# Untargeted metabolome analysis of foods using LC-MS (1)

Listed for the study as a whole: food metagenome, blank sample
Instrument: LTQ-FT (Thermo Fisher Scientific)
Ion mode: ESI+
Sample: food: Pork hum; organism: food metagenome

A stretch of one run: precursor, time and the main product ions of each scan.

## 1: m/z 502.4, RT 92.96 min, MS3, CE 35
strong (>30%): 443.3
medium (5-30%): 180.9 487.2
weak (<5%): 467.6

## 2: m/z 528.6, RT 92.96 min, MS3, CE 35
strong (>30%): 469.4
medium (5-30%): 528.5

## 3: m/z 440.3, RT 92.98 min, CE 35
strong (>30%): 422.4
medium (5-30%): 379.2 397.2 421.5

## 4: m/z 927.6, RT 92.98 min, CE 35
strong (>30%): 464.5 544.3
medium (5-30%): 310.4 867.7 888.8

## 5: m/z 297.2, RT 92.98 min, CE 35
strong (>30%): 279.2
weak (<5%): 261.4

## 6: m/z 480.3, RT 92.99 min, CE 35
strong (>30%): 462.3
medium (5-30%): 219.2 326.8 339.2 358.6 362.1 362.9 365.6 399.2 419.2 420.9 437.3 463.4 474.0

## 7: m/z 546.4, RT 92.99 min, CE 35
strong (>30%): 184.1 528.4
medium (5-30%): 339.6 373.3 395.2 463.8 514.9
weak (<5%): 430.6

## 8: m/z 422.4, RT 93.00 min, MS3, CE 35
strong (>30%): 266.5 379.3
medium (5-30%): 154.8 268.4 378.7

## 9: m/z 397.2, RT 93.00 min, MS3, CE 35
strong (>30%): 299.1
medium (5-30%): 155.1 225.0 255.4

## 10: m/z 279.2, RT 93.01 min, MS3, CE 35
strong (>30%): 261.2
medium (5-30%): 135.1 163.1 169.0 175.1 183.1 195.1 203.1 209.2 219.1 221.2 237.2 243.1
weak (<5%): 151.0

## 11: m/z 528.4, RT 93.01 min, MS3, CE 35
strong (>30%): 469.3
medium (5-30%): 405.2 454.4 484.1

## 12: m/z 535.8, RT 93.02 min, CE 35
strong (>30%): 353.3 445.2 517.2
medium (5-30%): 325.1 331.0 355.0 372.3 473.0 480.9 494.7 499.9 505.3 515.5 518.3

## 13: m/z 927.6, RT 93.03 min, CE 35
strong (>30%): 446.4 464.5 826.9 891.1

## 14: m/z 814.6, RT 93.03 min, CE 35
strong (>30%): 796.6
medium (5-30%): 273.9 443.3 729.7 732.3 734.5 753.0 771.5 795.4
weak (<5%): 444.1 673.3

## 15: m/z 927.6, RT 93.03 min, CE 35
strong (>30%): 465.3 489.3 571.8 609.3 671.6 784.0 910.2
medium (5-30%): 310.6 403.3 464.4 672.4 673.5 841.0 911.0

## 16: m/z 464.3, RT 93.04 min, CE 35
strong (>30%): 448.5
medium (5-30%): 310.3 311.4 312.4 447.7
weak (<5%): 392.4 446.6

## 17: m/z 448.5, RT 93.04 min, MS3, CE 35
strong (>30%): 292.3 294.4
medium (5-30%): 293.4

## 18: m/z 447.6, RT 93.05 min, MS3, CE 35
strong (>30%): 292.3 293.3 294.4

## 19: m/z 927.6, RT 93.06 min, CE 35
strong (>30%): 464.3 465.5 910.5 927.5
medium (5-30%): 447.4 609.6 672.0 689.8 713.7 772.7 786.2 787.7 868.6 885.2

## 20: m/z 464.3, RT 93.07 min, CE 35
strong (>30%): 447.3 448.4
medium (5-30%): 292.6 294.3 310.5 311.5 312.5
weak (<5%): 391.7

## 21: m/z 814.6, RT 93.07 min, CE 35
strong (>30%): 796.5
medium (5-30%): 437.2 473.3 727.7 753.3
weak (<5%): 582.6 729.7 764.3 778.8

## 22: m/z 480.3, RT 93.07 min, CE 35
strong (>30%): 327.5 367.5 411.4 436.8 462.2
medium (5-30%): 198.8 205.9 417.2 419.4 462.8

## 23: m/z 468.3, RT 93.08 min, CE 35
strong (>30%): 327.4 450.4
medium (5-30%): 407.2 449.7
weak (<5%): 378.0 447.5 451.1

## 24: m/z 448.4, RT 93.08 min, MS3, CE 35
strong (>30%): 292.4 293.4 294.3

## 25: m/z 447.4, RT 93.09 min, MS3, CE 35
strong (>30%): 293.3
medium (5-30%): 292.4 294.3

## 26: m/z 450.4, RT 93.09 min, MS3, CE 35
strong (>30%): 407.2
medium (5-30%): 298.5
weak (<5%): 327.6

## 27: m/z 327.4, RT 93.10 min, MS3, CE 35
strong (>30%): 123.2 136.8 253.0 271.2
medium (5-30%): 151.1

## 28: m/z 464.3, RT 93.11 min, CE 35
strong (>30%): 446.3
medium (5-30%): 292.4 310.3

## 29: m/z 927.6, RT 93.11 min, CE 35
strong (>30%): 446.3 447.6 464.2 465.4 526.5 885.2 910.6
medium (5-30%): 257.6 310.3 390.0 607.3 794.5

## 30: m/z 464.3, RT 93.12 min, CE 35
strong (>30%): 447.3 448.3
medium (5-30%): 310.4 311.4 312.5

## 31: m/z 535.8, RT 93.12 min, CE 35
strong (>30%): 462.1 477.8 517.4 519.2 526.6
medium (5-30%): 209.0 238.7 392.4 421.4 432.9 466.5 475.4 494.8 518.2

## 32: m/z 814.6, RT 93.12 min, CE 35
strong (>30%): 796.6
medium (5-30%): 769.7 795.9
weak (<5%): 768.6

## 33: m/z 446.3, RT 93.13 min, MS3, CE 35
strong (>30%): 292.3

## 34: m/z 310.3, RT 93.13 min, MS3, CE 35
strong (>30%): 99.9 109.0 292.4
medium (5-30%): 95.0 96.1 110.9 114.1 123.2 150.7 200.1 242.5 264.6 266.4
weak (<5%): 107.0

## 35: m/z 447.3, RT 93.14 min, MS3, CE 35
strong (>30%): 292.9 293.6
medium (5-30%): 294.6

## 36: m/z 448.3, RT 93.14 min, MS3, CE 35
strong (>30%): 292.3 293.4 294.3

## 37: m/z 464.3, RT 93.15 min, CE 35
strong (>30%): 310.4 446.3
weak (<5%): 292.3

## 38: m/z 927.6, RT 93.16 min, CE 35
strong (>30%): 375.1 464.3 465.4 671.8 911.1
medium (5-30%): 443.4 447.7 466.2 722.7 751.2
weak (<5%): 381.3

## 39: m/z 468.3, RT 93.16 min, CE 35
strong (>30%): 327.4 450.3
medium (5-30%): 407.4 449.5

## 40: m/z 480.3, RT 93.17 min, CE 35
strong (>30%): 299.5 339.3 419.6 435.5 437.2 462.3 463.2
medium (5-30%): 215.5 316.8 342.8 399.1 403.3 440.6 445.5

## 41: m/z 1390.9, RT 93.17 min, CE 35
strong (>30%): 811.3 881.7 1066.6 1081.6
medium (5-30%): 1189.0

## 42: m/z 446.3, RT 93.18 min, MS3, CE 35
strong (>30%): 292.3

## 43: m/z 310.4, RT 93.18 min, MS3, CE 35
strong (>30%): 292.4
medium (5-30%): 95.0 96.4 110.9 122.1 128.1 140.1 191.7 210.6 214.5 228.2 240.3 266.6 271.9

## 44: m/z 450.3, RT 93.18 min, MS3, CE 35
strong (>30%): 294.3 407.2
medium (5-30%): 212.4 293.2 366.6

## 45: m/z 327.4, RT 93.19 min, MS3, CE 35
strong (>30%): 108.9 235.2 318.8
medium (5-30%): 227.7 271.3

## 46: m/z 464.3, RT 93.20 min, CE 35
strong (>30%): 310.4 446.4

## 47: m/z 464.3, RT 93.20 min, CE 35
strong (>30%): 310.4 446.4 447.3
medium (5-30%): 311.4

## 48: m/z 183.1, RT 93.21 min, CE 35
strong (>30%): 146.9 164.9
medium (5-30%): 128.9

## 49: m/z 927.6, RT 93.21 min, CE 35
strong (>30%): 464.6 465.4 672.7
medium (5-30%): 520.1 533.5 603.3 608.3 677.1 707.5 714.4 748.2 769.5 911.8

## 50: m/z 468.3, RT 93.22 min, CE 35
strong (>30%): 327.4 450.3
medium (5-30%): 449.6
weak (<5%): 419.5

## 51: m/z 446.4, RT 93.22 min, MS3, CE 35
strong (>30%): 292.4

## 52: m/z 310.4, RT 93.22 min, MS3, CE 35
strong (>30%): 292.4
medium (5-30%): 95.0 100.0 108.9 112.1 121.0 128.0 140.2 142.0 208.5 214.3 266.5
weak (<5%): 96.0 98.0

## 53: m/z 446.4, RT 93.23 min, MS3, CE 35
strong (>30%): 292.3 293.4

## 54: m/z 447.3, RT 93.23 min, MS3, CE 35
strong (>30%): 293.4
medium (5-30%): 292.4

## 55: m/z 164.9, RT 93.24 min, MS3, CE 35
strong (>30%): 146.9
medium (5-30%): 128.9

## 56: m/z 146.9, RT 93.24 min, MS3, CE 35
strong (>30%): 68.9 129.0
medium (5-30%): 76.7 111.0

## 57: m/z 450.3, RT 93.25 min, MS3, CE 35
strong (>30%): 293.4 407.2
medium (5-30%): 180.1 292.4 294.4 295.4 296.4 361.5

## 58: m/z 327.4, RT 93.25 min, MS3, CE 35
strong (>30%): 97.0 108.7 187.1 251.5 252.9 271.3

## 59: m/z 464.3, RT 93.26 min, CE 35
strong (>30%): 310.4 446.4 447.4
medium (5-30%): 311.4

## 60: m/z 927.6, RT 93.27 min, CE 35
strong (>30%): 311.4 447.6 464.3 465.8 595.7 617.7 701.4 830.3 883.6 911.8
medium (5-30%): 312.4 658.6 669.9 782.8
